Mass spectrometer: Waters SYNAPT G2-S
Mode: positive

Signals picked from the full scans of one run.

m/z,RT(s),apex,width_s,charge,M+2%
285.884,858,4.2e2,40,-,-
288.103,858,4.0e2,15,-,-
312.845,858,2.1e2,28,-,-
173.986,858,1.8e2,28,-,-
197.931,858,1.2e2,20,-,-
103.009,858,1.2e2,31,-,-
270.890,863,3.6e2,28,-,-
177.949,863,1.8e2,20,-,-
179.937,863,1.6e2,44,-,-
199.184,863,1.6e2,36,-,-
261.920,866,1.9e2,31,-,-
207.984,866,1.9e2,47,-,-
256.881,866,1.9e2,21,-,-
127.978,866,1.8e2,24,-,-
231.911,866,1.6e2,23,-,-
373.815,866,1.5e2,23,-,-
328.877,866,1.4e2,20,-,-
379.827,866,1.3e2,28,-,-
402.808,871,2.5e2,52,-,-
195.090,871,2.4e2,31,-,-
252.894,871,1.9e2,48,-,-
257.980,871,1.8e2,39,-,-
192.925,875,6.0e2,36,-,-
